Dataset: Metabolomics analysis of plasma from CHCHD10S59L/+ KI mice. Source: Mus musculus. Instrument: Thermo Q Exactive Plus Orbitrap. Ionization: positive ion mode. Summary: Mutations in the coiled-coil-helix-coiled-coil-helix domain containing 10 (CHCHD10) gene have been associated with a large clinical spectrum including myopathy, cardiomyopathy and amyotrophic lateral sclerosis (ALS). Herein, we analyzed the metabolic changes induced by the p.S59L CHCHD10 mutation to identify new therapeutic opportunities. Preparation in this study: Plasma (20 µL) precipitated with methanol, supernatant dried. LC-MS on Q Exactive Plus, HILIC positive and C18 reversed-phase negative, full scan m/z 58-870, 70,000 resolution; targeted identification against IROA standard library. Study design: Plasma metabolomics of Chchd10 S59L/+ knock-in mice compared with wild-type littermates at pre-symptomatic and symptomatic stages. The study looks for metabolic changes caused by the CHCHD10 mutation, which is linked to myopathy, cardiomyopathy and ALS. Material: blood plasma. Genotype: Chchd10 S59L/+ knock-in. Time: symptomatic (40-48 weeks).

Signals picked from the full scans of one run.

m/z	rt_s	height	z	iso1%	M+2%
142.123	158	8.7e5	-	-	-
153.066	158	8.2e5	-	-	-
311.234	158	7.2e5	-	-	-
104.108	158	6.6e5	-	-	-
339.229	158	5.9e5	-	-	-
280.264	158	5.8e5	-	-	-
139.051	158	5.6e5	-	-	-
137.096	158	5.5e5	-	-	-
124.113	158	5.2e5	-	-	-
185.093	158	5.1e5	-	-	-
140.107	158	5.0e5	-	-	-
270.182	158	4.8e5	-	-	-
111.092	158	4.7e5	-	-	-
146.981	158	3.9e5	-	-	-
342.141	158	2.7e6	1	15	-
364.122	158	9.6e5	1	10	-
139.043	158	4.9e5	-	-	-
256.092	158	2.3e6	-	-	-
405.222	158	1.3e6	-	-	-
291.244	158	7.1e5	-	-	-
430.391	158	3.9e5	-	-	-
255.098	158	1.0e6	-	-	-
172.206	158	6.6e5	-	-	-
72.082	158	3.8e5	-	-	-
140.082	158	3.8e5	-	-	-
228.124	159	1.0e6	-	-	-
302.168	159	6.2e5	1	21	42
284.332	160	1.3e6	1	23	-
208.072	160	4.3e5	-	-	-
414.338	160	6.2e5	1	39	-
216.124	161	1.5e6	1	12	-
238.156	161	3.6e5	-	-	-
156.102	161	1.3e6	1	10	-
274.166	161	6.8e5	-	-	-
163.087	161	6.0e5	-	-	-
344.229	162	1.8e6	-	-	-
319.224	162	1.1e6	-	-	-
139.076	162	3.7e5	-	-	-
295.133	162	2.0e6	1	12	-
327.202	162	7.0e5	-	-	-
204.087	162	1.1e6	-	-	-
390.338	162	8.3e5	-	-	-
447.233	162	1.9e6	1	29	-
138.055	162	6.3e5	-	-	-
370.369	163	5.7e5	-	-	-
130.159	163	1.7e6	1	10	-
393.222	164	5.8e5	-	-	-
186.077	164	4.1e5	-	-	-
231.135	165	3.9e5	-	-	-
191.107	165	3.7e5	-	-	-
301.177	165	5.0e5	-	-	-
253.101	166	5.9e5	-	-	-
383.266	166	4.0e5	-	-	-
169.076	167	6.1e5	-	-	-
325.249	167	2.4e6	1	17	-
296.259	167	1.3e6	-	-	-
311.234	167	5.8e5	-	-	-
391.206	167	4.6e5	-	-	-
402.359	167	4.3e5	1	28	-
137.046	167	3.8e5	-	-	-
124.113	167	3.6e5	-	-	-
245.075	168	4.8e5	-	-	-
480.279	168	5.9e5	-	-	-
261.145	169	5.5e5	-	-	-
534.330	169	4.9e5	-	-	-
185.165	169	3.6e5	-	-	-
223.093	169	2.1e6	1	9	-
533.327	170	1.7e6	-	-	-
268.151	170	1.0e6	-	-	-
498.290	170	6.8e5	-	-	-
388.178	170	4.5e5	-	-	-
240.097	170	4.4e5	-	-	-
222.098	170	4.2e5	-	-	-
226.155	170	1.1e6	1	13	-
627.537	170	2.6e6	1	47	14
366.338	170	1.2e6	1	26	-
516.300	170	7.2e5	-	-	-
462.269	170	4.6e5	-	-	-
72.045	171	4.1e5	-	-	-
170.118	171	2.3e6	-	-	-
296.259	171	1.9e6	-	-	-
387.175	171	1.9e6	-	-	-
180.087	171	1.0e6	-	-	-
144.983	171	8.5e5	-	-	-
280.264	171	7.6e5	-	-	-
137.046	171	6.8e5	-	-	-
343.144	171	6.7e5	-	-	-
311.234	171	6.7e5	-	-	-
142.123	171	6.6e5	-	-	-
188.129	171	5.7e5	-	-	-
153.066	171	4.9e5	-	-	-
254.095	171	4.1e5	-	-	-
270.182	171	3.9e5	-	-	-
104.108	171	3.8e5	-	-	-
136.062	171	3.6e5	-	-	-
342.338	172	9.1e5	1	24	-
207.039	172	7.7e5	-	-	-
244.166	172	7.4e5	1	13	-
237.106	172	4.2e5	-	-	-
179.044	172	4.8e5	1	15	-
358.198	172	3.6e5	-	-	-
375.175	172	1.4e6	1	25	-
222.115	172	1.1e6	1	9	-
364.123	172	5.9e5	-	-	-
325.250	173	2.2e6	1	19	-
296.259	173	1.5e6	1	23	-
280.264	173	6.2e5	-	-	-
311.234	173	4.2e5	-	-	-
223.107	173	4.2e5	-	-	-
243.080	173	1.3e6	1	7	-
177.047	173	1.8e6	-	-	-
142.123	173	4.0e5	-	-	-
163.031	174	9.2e5	1	11	35
223.053	174	2.6e6	1	15	32
205.042	174	2.5e6	1	14	-
385.159	174	6.2e5	-	-	-
138.995	174	6.1e5	-	-	-
340.104	175	8.4e5	-	-	-
325.249	175	1.5e6	-	-	-
335.160	175	1.3e6	1	22	-
375.211	175	1.3e6	-	-	-
364.122	175	6.3e5	-	-	-
335.170	175	5.8e5	-	-	-
599.505	176	7.7e5	-	-	-
258.109	176	6.5e5	-	-	-
195.123	176	3.9e5	-	-	-
112.076	178	7.9e5	-	-	-
217.119	178	1.2e6	1	10	-
275.161	178	9.5e5	-	-	-
296.259	178	9.1e5	-	-	-
341.100	178	3.6e5	-	-	-
83.061	179	1.6e6	-	-	-
165.103	179	4.2e5	-	-	-
375.211	180	1.1e6	-	-	-
485.291	180	7.9e5	-	-	-
338.342	180	3.7e5	-	-	-
296.259	180	2.5e6	1	21	-
170.118	180	1.9e6	-	-	-
280.264	180	9.2e5	-	-	-
341.317	180	6.2e5	-	-	-
311.234	180	5.9e5	-	-	-
370.307	180	4.8e5	-	-	-
294.243	180	4.8e5	-	-	-
298.275	180	4.1e5	-	-	-
188.128	180	3.7e5	-	-	-
88.076	181	1.8e6	-	-	-
284.161	181	1.2e6	-	-	-
311.234	181	3.7e5	-	-	-
127.073	182	5.2e5	-	-	-
190.050	182	1.4e6	-	-	-
407.201	183	5.9e5	-	-	-
117.070	183	4.2e5	-	-	-
603.536	183	7.8e5	-	-	-
211.070	183	3.9e5	-	-	-
258.116	183	3.6e5	-	-	-
562.306	184	4.6e5	-	-	-
111.045	184	4.2e5	-	-	-
205.042	184	2.4e6	1	16	34
151.031	184	2.2e6	-	-	-
142.078	184	7.0e5	-	-	-
222.069	184	2.3e6	1	16	33
117.070	184	5.3e5	-	-	-
84.045	185	4.6e5	-	-	-
211.047	185	3.6e5	-	-	-
130.050	185	2.1e6	-	-	-
619.862	185	4.5e5	1	27	-
226.100	185	5.9e5	-	-	-
604.540	185	3.7e5	-	-	-
209.073	185	9.3e5	-	-	-
527.851	185	4.6e5	-	-	-
141.070	185	3.8e5	-	-	-
435.396	186	1.2e6	1	24	-
412.145	186	7.8e5	-	-	-
388.255	186	1.7e6	1	25	-
151.116	186	8.7e5	-	-	-
156.102	186	4.9e5	-	-	-
116.062	186	4.3e5	-	-	-
128.062	186	3.6e5	-	-	-
228.269	186	1.2e6	1	25	-
114.067	186	4.5e5	-	-	-
361.159	186	8.5e5	-	-	-
331.187	186	7.6e5	-	-	-
153.028	186	7.0e5	-	-	-
238.007	186	5.4e5	-	-	-
198.058	186	4.3e5	-	-	-
429.185	187	9.6e5	1	18	-
128.062	187	6.3e5	-	-	-
116.062	187	8.0e5	-	-	-
391.285	187	4.5e5	-	-	-
312.120	187	3.6e5	-	-	-
202.108	188	1.0e6	-	-	-
336.147	188	4.9e5	-	-	-
139.988	188	3.7e5	-	-	-
335.180	188	3.6e5	-	-	-
116.062	188	1.2e6	-	-	-
359.143	188	7.2e5	-	-	-
546.337	188	5.3e5	-	-	-
389.154	188	3.7e5	-	-	-
115.054	188	1.8e6	-	-	-
575.505	188	1.1e6	-	-	-
